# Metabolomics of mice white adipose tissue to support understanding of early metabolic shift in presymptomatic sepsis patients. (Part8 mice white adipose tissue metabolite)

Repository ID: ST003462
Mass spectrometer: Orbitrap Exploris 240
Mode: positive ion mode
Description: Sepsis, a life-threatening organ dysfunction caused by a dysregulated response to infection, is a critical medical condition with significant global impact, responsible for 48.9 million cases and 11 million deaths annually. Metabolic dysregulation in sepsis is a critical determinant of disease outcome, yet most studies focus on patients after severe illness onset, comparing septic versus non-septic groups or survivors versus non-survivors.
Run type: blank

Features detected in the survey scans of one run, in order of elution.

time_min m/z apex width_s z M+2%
6.21 160.133 5.7e4 4 - -
6.21 114.063 2.5e4 17 - -
6.21 152.100 2.1e4 9 - -
6.22 386.780 3.2e4 76 - -
6.22 216.123 2.5e4 6 - -
6.23 374.238 2.7e5 4 1 -
6.23 432.280 1.9e5 3 - -
6.23 357.212 1.7e5 4 - -
6.23 173.081 4.5e4 6 - -
6.23 190.107 3.3e4 4 - -
6.23 224.956 2.4e4 8 - -
6.23 205.047 2.1e4 11 - -
6.24 264.159 4.4e4 4 - -
6.24 100.039 2.8e4 54 - -
6.24 237.133 2.6e4 4 - -
6.24 138.055 1.9e4 5 - -
6.25 185.128 2.8e4 48 - -
6.25 197.078 2.5e4 3 - -
6.25 164.128 2.2e4 4 - -
6.25 128.131 2.0e4 3 - -
6.25 175.131 2.0e4 7 - -
6.26 372.187 3.0e5 3 - -
6.26 187.144 2.0e5 3 - -
6.26 170.118 1.2e5 3 - -
6.26 233.102 3.9e4 3 - -
6.26 143.064 3.1e4 22 - -
6.26 273.095 2.7e4 3 - -
6.26 266.873 1.9e4 6 - -
6.28 145.086 2.6e4 17 - -
6.28 499.827 2.3e4 8 - -
6.28 90.971 2.2e4 3 - -
6.28 322.879 2.2e4 5 - -
6.28 179.091 1.9e4 6 - -
6.29 209.138 3.2e5 3 - -
6.29 174.112 2.5e4 6 - -
6.29 206.139 2.1e4 4 - -
6.29 155.082 2.1e4 12 - -
6.30 191.017 6.3e4 4 - -
6.30 248.149 5.2e4 3 - -
6.30 175.096 4.0e4 75 - -
6.30 94.065 3.4e4 39 - -
6.30 300.290 3.1e4 72 - -
6.30 467.801 2.9e4 14 - -
6.30 163.123 2.7e4 15 - -
6.30 232.169 2.6e4 4 - -
6.30 103.039 2.1e4 3 - -
6.31 122.096 2.9e5 4 - -
6.31 330.212 1.9e5 3 - -
6.31 341.181 1.2e5 4 - -
6.31 197.066 1.1e5 6 - -
6.31 183.050 1.0e5 8 - -
6.31 231.170 9.5e4 3 - -
6.31 263.149 5.6e4 6 - -
6.31 165.040 5.2e4 8 - -
6.31 470.812 1.9e4 4 - -
6.32 227.175 3.3e5 4 1 -
6.32 169.086 2.8e5 4 - -
6.32 476.307 9.5e4 3 - -
6.32 214.144 2.5e4 6 - -
6.32 495.741 1.9e4 8 - -
6.33 199.144 1.5e5 4 - -
6.33 204.123 1.3e5 4 - -
6.33 284.170 1.2e5 2 - -
6.33 109.065 1.1e5 6 - -
6.33 266.147 9.9e4 4 - -
6.33 152.020 8.5e4 4 - -
6.33 267.144 8.1e4 4 - -
6.33 154.123 7.0e4 5 - -
6.33 592.841 6.4e4 3 - -
6.33 244.166 4.5e4 3 - -
6.35 183.102 4.0e5 6 1 -
6.35 158.096 1.0e5 179 - -
6.35 243.195 3.6e4 79 - -
6.35 219.123 2.6e4 13 - -
6.35 101.107 2.0e4 8 - -
6.35 394.831 2.0e4 8 - -
6.35 100.932 1.9e4 6 - -
6.36 418.265 2.8e5 3 1 -
6.36 239.137 2.0e5 4 - -
6.36 172.133 1.8e5 4 - -
6.36 112.112 5.5e4 4 - -
6.36 401.238 4.6e4 3 - -
6.36 140.107 4.1e4 3 - -
6.36 118.943 3.1e4 67 - -
6.36 109.076 1.9e4 10 - -
6.37 342.170 4.0e4 3 - -
6.37 163.039 3.1e4 8 - -
6.37 269.211 2.3e4 14 - -
6.37 146.974 2.3e4 13 - -
6.37 230.139 2.2e4 6 - -
6.37 178.107 2.1e4 4 - -
6.37 119.070 2.0e4 13 - -
6.38 225.110 1.1e5 58 - -
6.38 287.081 8.9e4 3 - -
6.38 600.698 2.7e4 3 - -
6.38 139.050 2.3e4 56 - -
6.39 188.152 4.5e5 3 - -
6.39 253.164 4.4e5 3 - -
6.39 416.213 2.8e5 3 - -
6.39 102.091 1.4e5 51 - -
6.39 283.213 1.2e5 3 - -
6.39 128.131 1.1e5 3 - -
6.39 181.086 4.9e4 5 - -
6.39 135.080 1.9e4 5 - -
6.40 197.128 6.9e4 5 - -
6.40 168.138 2.8e4 6 - -
6.40 158.081 2.4e4 51 - -
6.42 278.233 1.5e5 4 - -
6.42 211.144 1.1e5 6 - -
6.42 237.133 5.9e4 4 - -
6.42 246.206 5.0e4 3 - -
6.42 448.275 3.3e4 3 - -
6.42 499.827 2.6e4 3 - -
6.42 165.112 2.3e4 6 - -
6.42 251.185 2.2e4 8 - -
6.43 385.207 4.1e4 3 - -
6.43 103.039 2.2e4 15 - -
6.44 374.239 1.5e5 3 - -
6.44 207.099 5.6e4 3 - -
6.44 298.186 3.4e4 3 - -
6.44 165.031 2.9e4 4 - -
6.45 279.134 1.6e5 3 - -
6.45 267.120 2.2e4 4 - -
6.46 156.102 2.8e5 3 - -
6.46 462.291 1.2e5 3 - -
6.46 174.112 9.6e4 3 - -
6.46 139.075 8.7e4 50 - -
6.46 292.176 7.4e4 3 - -
6.46 270.191 6.6e4 3 - -
6.46 196.094 5.2e4 3 - -
6.46 125.060 4.8e4 34 - -
6.46 234.134 2.4e4 6 - -
6.47 298.097 9.3e4 3 - -
6.47 431.777 3.9e4 78 - -
6.47 122.060 3.8e4 7 - -
6.47 130.123 2.4e4 31 - -
6.47 178.123 2.1e4 7 - -
6.47 96.159 2.0e4 8 - -
6.48 328.197 1.8e5 2 - -
6.48 460.239 1.8e5 3 - -
6.48 222.149 1.3e5 5 - -
6.48 158.118 1.3e5 6 - -
6.48 215.093 9.7e4 191 - -
6.48 185.128 3.1e4 19 - -
6.50 212.126 3.4e4 4 - -
6.50 129.102 2.5e4 7 - -
6.50 184.097 2.1e4 8 - -
6.51 158.027 1.9e5 355 - -
6.51 179.128 9.0e4 7 - -
6.51 218.139 8.4e4 4 - -
6.51 209.165 6.6e4 3 - -
6.51 182.154 4.0e4 11 - -
6.51 522.753 2.5e4 7 - -
6.52 191.128 6.8e4 6 - -
6.52 665.290 6.5e4 3 - -
6.52 113.071 4.9e4 93 - -
6.52 127.087 2.9e4 77 - -
6.52 145.086 2.8e4 8 - -
6.53 314.217 1.5e5 4 - -
6.53 297.191 1.4e5 4 - -
6.53 160.133 1.1e5 4 - -
6.53 182.115 6.3e4 4 - -
6.53 132.066 2.8e4 20 - -
6.53 253.216 2.6e4 47 - -
6.53 143.081 2.5e4 8 - -
6.54 99.044 1.5e5 7 - -
6.54 673.358 1.5e5 3 2 -
6.54 157.086 7.8e4 11 - -
6.54 190.159 4.6e4 22 - -
6.54 257.100 3.7e4 3 - -
6.54 290.160 3.5e4 6 - -
6.54 202.144 2.7e4 6 - -
6.55 372.202 4.5e5 3 - -
6.55 195.088 2.1e5 3 - -
6.55 418.265 1.8e5 4 - -
6.55 213.073 1.2e5 3 - -
6.55 506.317 6.6e4 3 - -
6.55 197.081 6.3e4 5 - -
6.55 241.105 3.4e4 28 - -
6.55 182.009 2.4e4 11 - -
6.55 138.055 2.4e4 16 - -
6.57 504.265 1.4e5 3 - -
6.57 115.037 9.2e4 78 - -
6.57 342.212 4.8e4 4 - -
6.57 70.048 2.9e4 76 - -
6.57 170.154 2.7e4 8 - -
6.57 162.112 2.1e4 6 - -
6.58 223.154 2.3e5 10 - -
6.58 415.254 1.1e5 3 - -
6.58 168.138 4.0e4 21 - -
6.58 147.102 3.8e4 4 - -
6.58 191.154 3.4e4 32 - -
6.58 236.164 2.2e4 11 - -
6.58 178.107 2.0e4 9 - -
6.59 335.224 6.5e4 6 - -
6.59 188.143 3.0e4 17 - -
6.59 165.112 2.6e4 8 - -
6.60 372.223 2.4e5 3 - -
6.60 177.091 1.0e5 3 - -
6.60 155.118 5.2e4 10 - -
6.60 271.115 2.8e4 3 - -
6.60 124.076 2.1e4 4 - -
6.60 279.159 2.1e4 7 - -
6.61 490.286 3.3e5 3 1 -
6.61 225.160 2.8e5 3 - -
6.61 312.165 9.3e4 3 - -
6.61 98.079 3.8e4 46 - -
6.62 187.096 1.9e5 6 - -
6.62 363.249 1.1e5 3 - -
6.62 204.123 7.6e4 10 - -
6.62 209.078 5.4e4 24 - -
6.62 245.137 3.3e4 9 - -
6.62 467.801 2.8e4 5 - -
6.62 151.061 2.6e4 15 - -
6.62 230.139 2.4e4 6 - -
6.62 172.097 2.4e4 5 - -
6.62 215.070 2.4e4 6 - -
6.64 462.291 1.3e5 3 - -
6.64 111.080 1.2e5 37 - -
6.64 548.291 1.1e5 3 - -
6.64 314.175 1.0e5 3 - -
6.64 168.066 5.8e4 4 - -
6.64 124.039 3.4e4 78 - -
6.65 334.223 4.0e5 3 - -
6.65 262.165 3.4e5 3 - -
6.65 199.126 1.7e5 22 - -
6.65 358.244 1.4e5 3 - -
6.65 136.076 7.1e4 7 - -
6.65 284.147 6.4e4 3 - -
6.65 114.055 5.8e4 341 - -
6.65 472.781 3.2e4 37 - -
6.65 200.165 2.9e4 14 - -
6.65 262.878 2.2e4 8 - -
6.65 210.112 2.2e4 8 - -
6.66 212.118 1.5e5 3 - -
6.66 350.254 1.4e5 3 - -
6.66 201.196 1.2e5 2 - -
6.66 244.154 6.3e4 5 - -
6.66 253.068 5.4e4 22 - -
6.66 296.899 3.5e4 66 - -
6.66 346.009 2.4e4 8 - -
6.67 160.133 1.7e5 3 - -
6.67 142.123 1.2e5 4 - -
6.67 152.071 4.5e4 171 - -
6.67 169.097 2.1e4 8 - -
6.67 380.814 2.0e4 6 - -
6.67 420.319 2.0e4 5 - -
6.68 198.160 2.7e5 3 - -
6.68 534.312 2.6e5 3 1 -
6.68 253.116 1.7e5 3 - -
6.68 186.112 1.1e5 5 - -
6.68 213.160 9.8e4 49 - -
6.68 231.134 6.3e4 6 - -
6.68 297.229 6.0e4 3 - -
6.68 189.112 4.7e4 8 - -
6.68 153.139 3.9e4 3 - -
6.68 386.239 3.3e4 3 - -
6.68 140.107 3.3e4 4 - -
6.68 181.116 3.2e4 10 - -
6.69 416.249 2.2e5 3 - -
6.69 280.139 4.5e4 14 - -
6.69 241.038 4.2e4 3 - -
6.69 111.055 4.1e4 80 - -
6.69 285.094 3.3e4 10 - -
6.69 331.889 3.1e4 41 - -
6.69 75.969 2.4e4 11 - -
6.70 267.180 3.2e5 6 - -
6.70 165.091 2.0e5 5 - -
6.70 506.317 1.3e5 3 - -
6.70 284.207 4.5e4 8 - -
6.70 256.154 3.4e4 3 - -
6.70 522.753 2.4e4 7 - -
6.70 100.932 2.2e4 24 - -
6.72 148.039 1.2e5 5 - -
6.72 149.117 6.8e4 3 - -
6.72 207.099 6.4e4 5 - -
6.72 144.102 6.0e4 89 - -
6.72 170.021 5.6e4 3 - -
6.72 85.028 3.4e4 36 - -
6.72 172.141 3.2e4 7 - -
6.72 317.121 3.1e4 6 - -
6.72 141.031 2.7e4 9 - -
6.72 184.097 2.6e4 6 - -
6.73 73.065 2.1e5 7 - -
6.73 679.398 1.8e5 3 2 -
6.73 129.091 1.2e5 4 - -
6.73 83.085 9.6e4 32 - -
6.73 331.079 7.8e4 5 - -
6.73 248.113 7.4e4 19 - -
6.73 150.112 3.8e4 45 - -
6.73 80.948 3.7e4 34 - -
6.73 201.123 3.7e4 53 - -
6.73 133.959 3.6e4 75 - -
6.73 168.110 3.3e4 7 - -
6.73 71.086 3.3e4 77 - -
6.73 184.105 3.3e4 12 - -
6.73 336.931 3.0e4 33 - -
6.73 157.083 3.0e4 17 - -
6.73 192.123 3.0e4 16 - -
6.73 241.216 2.9e4 76 - -
6.73 156.138 2.7e4 8 - -
6.73 103.039 2.6e4 6 - -
6.73 139.050 2.5e4 8 - -
6.74 306.191 3.9e5 3 - -
6.74 578.339 1.9e5 3 - -
6.74 194.025 1.2e5 4 - -
6.74 227.022 1.1e5 7 - -
6.74 696.874 9.4e4 3 - -
6.74 271.115 9.2e4 4 - -
6.74 696.622 8.4e4 3 2 -
6.74 928.828 7.5e4 3 - -
6.74 240.181 6.3e4 4 - -
6.74 611.679 5.9e4 3 - -
6.74 929.162 5.8e4 3 - -
6.74 231.086 3.4e4 7 - -
6.75 310.150 3.6e5 5 1 -
6.75 123.117 3.4e5 3 - -
6.75 209.115 2.6e5 3 - -
6.75 107.085 2.5e5 5 - -
6.75 151.112 1.1e5 7 - -
6.75 324.165 7.5e4 5 - -
6.75 169.133 4.7e4 5 - -
6.75 136.990 4.4e4 88 - -
6.75 532.710 3.0e4 36 - -
6.75 112.039 2.8e4 34 - -
6.75 133.101 2.6e4 3 - -
6.75 115.039 2.5e4 14 - -
6.75 177.993 2.5e4 10 - -
6.76 143.107 2.2e5 25 - -
6.76 460.275 2.2e5 3 - -
6.76 102.055 5.3e4 90 - -
6.77 233.102 4.1e5 5 1 -
6.77 293.123 2.2e5 5 - -
6.77 550.343 8.6e4 3 - -
6.77 103.050 5.1e4 84 - -
6.77 163.112 4.5e4 12 - -
6.77 175.133 4.3e4 9 - -
6.77 130.123 3.8e4 21 - -
6.77 221.115 3.6e4 4 - -
6.77 430.265 3.1e4 3 - -
6.78 402.270 9.8e4 3 - -
6.78 622.364 9.6e4 3 - -
6.78 105.070 6.1e4 4 - -
6.78 97.040 3.3e4 75 - -
6.78 251.185 3.2e4 15 - -
6.80 215.126 2.5e5 9 - -
6.80 652.016 2.3e5 3 3 -
6.80 139.123 6.8e4 3 - -
6.80 91.054 5.0e4 7 - -
6.80 277.201 3.9e4 80 - -
6.80 198.112 3.8e4 26 - -
6.80 600.697 3.0e4 4 - -
6.81 188.093 2.3e5 4 - -
6.81 88.022 2.1e5 3 - -
6.81 117.091 2.1e5 11 - -
6.81 328.233 1.7e5 4 - -
6.81 311.206 1.6e5 4 - -
6.82 131.052 1.2e5 3 - -
6.82 127.075 1.2e5 28 - -
6.82 283.152 6.0e4 12 - -
6.82 192.102 5.2e4 5 - -
6.82 285.132 3.2e4 4 - -
6.82 130.032 2.3e4 7 - -
6.83 304.696 2.2e5 3 - -
6.83 296.183 2.0e5 2 - -
6.83 504.302 2.0e5 3 - -
6.83 350.217 1.9e5 3 - -
6.83 198.185 6.1e4 157 - -
6.83 106.086 4.1e4 69 - -
6.83 274.165 3.8e4 3 - -
6.83 203.053 3.6e4 46 - -
6.83 260.149 3.5e4 19 - -
6.83 316.850 2.4e4 23 - -
6.84 152.107 2.6e5 3 - -
6.84 202.144 2.4e5 4 - -
6.84 125.096 2.4e5 18 - -
6.84 135.080 1.7e5 3 - -
6.84 142.123 1.7e5 3 - -
6.84 203.128 1.1e5 4 - -
6.84 231.123 9.3e4 3 - -
6.84 97.101 8.9e4 17 - -
6.84 124.112 7.5e4 3 - -
6.84 336.931 3.1e4 5 - -
6.85 232.154 3.2e5 3 - -
6.85 153.091 3.0e5 5 - -
6.85 214.144 1.9e5 3 - -
6.85 182.118 7.8e4 6 - -
6.85 446.296 7.4e4 6 - -
6.85 254.138 5.4e4 5 - -
6.85 79.054 5.0e4 4 - -
6.85 163.075 3.5e4 5 - -
6.86 757.448 2.2e5 3 2 -
6.86 154.123 1.4e5 5 - -
6.86 795.065 7.7e4 3 - -
6.86 795.190 5.1e4 3 - -
6.86 130.050 3.9e4 80 - -
6.86 223.133 3.3e4 3 - -
6.88 109.101 3.9e5 5 - -
6.88 335.223 2.4e5 3 - -
6.88 548.328 1.9e5 3 - -
